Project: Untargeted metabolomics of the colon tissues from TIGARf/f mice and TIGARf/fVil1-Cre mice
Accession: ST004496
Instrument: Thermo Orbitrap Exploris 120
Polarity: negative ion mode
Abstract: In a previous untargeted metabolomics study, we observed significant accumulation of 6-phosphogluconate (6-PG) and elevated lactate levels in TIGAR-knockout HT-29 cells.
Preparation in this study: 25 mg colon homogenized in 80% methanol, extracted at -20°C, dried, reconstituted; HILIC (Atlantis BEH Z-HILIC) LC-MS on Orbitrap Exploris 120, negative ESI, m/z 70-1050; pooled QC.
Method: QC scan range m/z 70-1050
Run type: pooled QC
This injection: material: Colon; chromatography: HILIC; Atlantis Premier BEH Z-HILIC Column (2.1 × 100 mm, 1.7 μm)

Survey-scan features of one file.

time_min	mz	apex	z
0.58	660.3482	3.1e4	-
0.58	740.4923	2.9e4	-
0.58	101.0244	2.3e4	-
0.59	462.2988	1.0e5	-
0.59	112.9225	7.2e4	-
0.59	329.2334	3.3e4	-
0.59	158.9099	3.0e4	-
0.59	120.0204	2.9e4	-
0.60	204.0000	1.1e5	-
0.60	187.0094	2.6e4	-
0.60	157.9706	2.4e4	-
0.61	652.3234	4.2e4	-
0.61	390.2727	2.9e4	-
0.61	642.2988	2.9e4	-
0.61	553.3337	3.3e4	-
0.62	123.9021	1.3e5	-
0.62	199.1339	9.3e4	-
0.62	812.2527	2.5e4	-
0.64	119.9470	2.1e5	-
0.64	136.8917	6.4e4	-
0.64	291.0074	3.0e4	-
0.64	115.9207	2.9e4	-
0.64	215.1653	2.9e4	-
0.64	227.1652	2.6e4	-
0.64	105.9549	2.6e4	-
0.64	315.1968	2.4e4	-
0.64	555.3213	2.3e4	-
0.65	93.0206	1.9e5	-
0.65	132.8678	1.1e5	-
0.65	526.3146	7.6e4	-
0.65	437.2862	4.6e4	-
0.65	180.9234	3.7e4	-
0.65	127.8973	2.8e4	-
0.65	182.9213	2.5e4	-
0.65	123.9021	1.7e5	-
0.65	353.0331	1.2e5	-
0.65	114.9363	8.0e4	-
0.65	125.9001	7.9e4	-
0.65	134.8652	6.9e4	-
0.65	471.3112	4.2e4	-
0.65	144.8664	4.0e4	-
0.65	103.9567	4.0e4	-
0.65	227.1289	3.6e4	-
0.66	215.8376	3.4e4	-
0.66	452.9833	2.7e4	-
0.66	219.1754	2.5e4	-
0.67	478.2935	2.2e5	1
0.67	482.3152	5.5e4	-
0.67	221.0819	5.4e4	-
0.67	167.8367	3.5e4	-
0.67	565.2870	2.6e4	-
0.67	171.1390	2.4e4	-
0.67	129.9758	2.4e4	-
0.67	384.9545	2.4e4	-
0.67	466.2934	2.3e4	-
0.68	436.2829	1.7e5	-
0.68	95.0251	6.0e4	-
0.68	226.8012	3.9e4	-
0.68	267.1602	3.4e4	-
0.69	224.8035	5.3e4	-
0.69	169.8340	4.2e4	-
0.69	136.8629	3.6e4	-
0.69	185.0107	2.8e4	-
0.69	182.9094	2.7e4	-
0.69	476.2613	5.6e4	-
0.69	129.0921	3.9e4	-
0.69	125.0356	3.5e4	-
0.69	121.0349	3.3e4	-
0.69	562.3123	3.2e4	-
0.69	558.2658	3.2e4	-
0.70	101.0608	1.7e5	-
0.70	473.2880	1.5e5	1
0.70	500.2781	8.2e4	1
0.70	555.2922	4.6e4	1
0.70	135.0200	3.0e4	-
0.70	304.9794	2.8e4	-
0.70	154.0627	2.8e4	-
0.70	438.2988	2.4e4	-
0.71	91.0301	3.3e4	-
0.71	449.2435	3.0e4	-
0.71	637.2947	2.9e4	-
0.72	188.0386	9.6e4	-
0.72	146.8634	3.1e4	-
0.72	183.1026	2.5e4	-
0.72	186.0077	2.3e4	-
0.72	185.1183	8.3e4	-
0.72	170.8332	5.1e4	-
0.72	476.2788	3.9e4	-
0.72	534.2816	3.3e4	-
0.72	405.2640	2.3e4	-
0.72	335.1478	2.2e4	-
0.73	331.2490	8.3e4	-
0.73	171.8314	2.6e4	-
0.73	537.2559	2.5e4	-
0.74	201.1495	2.8e4	-
0.75	171.1027	1.2e5	-
0.76	242.1762	1.4e5	1
0.76	101.0244	2.4e4	-
0.76	247.0282	6.6e4	-
0.76	450.2624	3.1e4	-
0.77	340.2022	2.9e4	-
0.78	190.8592	3.1e4	-
0.80	140.0466	2.3e4	-
0.81	93.0206	1.7e5	-
0.82	137.0244	9.9e4	-
0.84	146.9583	3.0e4	-
0.85	304.2363	2.3e4	-
0.86	195.9976	7.7e4	-
0.87	146.9581	2.4e4	-
0.87	182.9301	2.4e4	-
0.88	182.0459	8.7e4	-
0.88	188.0022	4.9e4	-
0.88	187.1340	3.0e4	-
0.88	369.2275	2.4e4	-
0.88	128.0353	1.5e5	-
0.88	129.0557	6.9e4	-
0.88	155.8742	4.6e4	-
0.89	146.9084	6.5e4	-
0.89	299.2228	3.5e4	-
0.90	146.9582	3.1e4	-
0.90	204.0263	2.3e4	-
0.91	231.9435	1.7e5	-
0.92	159.1026	4.4e4	-
0.92	212.1372	2.6e4	-
0.95	129.0557	6.3e4	-
0.95	112.9225	6.2e4	-
0.96	374.8793	4.1e4	-
0.96	398.9814	2.3e4	-
0.96	311.2229	2.3e4	-
0.96	93.0206	1.9e5	-
0.96	211.9465	4.2e4	-
0.97	299.0061	4.8e4	-
0.98	216.8803	3.2e4	-
0.99	407.2798	1.1e5	1
0.99	289.9022	2.8e4	-
1.00	93.0206	1.7e5	-
1.00	231.0636	5.3e4	-
1.01	316.9211	4.0e4	-
1.02	157.0870	6.7e4	-
1.02	146.9581	2.7e4	-
1.03	151.9884	3.5e4	-
1.03	317.9768	2.6e4	-
1.04	168.9990	2.0e5	-
1.04	152.9681	4.6e4	-
1.04	119.9761	3.0e4	-
1.04	108.0316	2.4e4	-
1.07	172.8305	3.9e4	-
1.07	212.0023	3.9e4	-
1.07	257.0779	3.5e4	-
1.07	398.9237	2.4e4	-
1.08	146.9583	3.1e4	-
1.08	93.0206	1.9e5	-
1.08	121.0349	2.7e4	-
1.09	146.0247	2.4e4	-
1.10	261.0074	4.3e4	-
1.11	116.9725	1.2e5	-
1.11	182.9641	2.5e4	-
1.12	129.0193	4.1e4	-
1.12	349.0018	2.8e4	-
1.13	199.9967	2.7e4	-
1.14	139.0765	4.2e4	-
1.14	440.9486	2.5e4	-
1.15	173.1182	4.5e4	-
1.15	146.9582	2.8e4	-
1.15	268.0439	2.8e4	-
1.16	128.0353	1.5e5	-
1.16	310.9721	4.2e4	-
1.17	371.9047	3.4e4	-
1.17	91.0301	2.7e4	-
1.17	349.8572	2.3e4	-
1.18	313.9467	3.3e4	-
1.19	93.0206	1.8e5	-
1.19	115.0401	3.2e4	-
1.19	483.0016	2.4e4	-
1.20	101.0244	2.3e4	-
1.21	128.0353	1.5e5	-
1.21	287.9940	2.6e4	-
1.22	369.2277	5.6e4	-
1.24	121.9440	1.1e5	-
1.24	146.9731	2.6e4	-
1.24	169.9819	4.5e4	-
1.24	179.9556	3.7e4	-
1.25	131.0714	3.7e4	-
1.25	234.9813	3.7e4	-
1.25	347.8601	2.8e4	-
1.25	146.9580	2.7e4	-
1.25	633.0353	2.6e4	-
1.26	143.0713	2.7e4	-
1.26	285.2071	2.4e4	-
1.27	123.9021	9.6e4	-
1.28	524.2992	8.5e4	-
1.29	206.9216	2.6e4	-
1.31	368.9303	3.6e4	-
1.31	447.9590	2.9e4	-
1.32	407.2798	2.0e5	1
1.32	489.2826	2.6e4	-
1.32	147.9630	4.6e4	-
1.33	147.0299	7.5e4	-
1.33	129.0194	3.2e4	-
1.35	301.9806	2.3e4	-
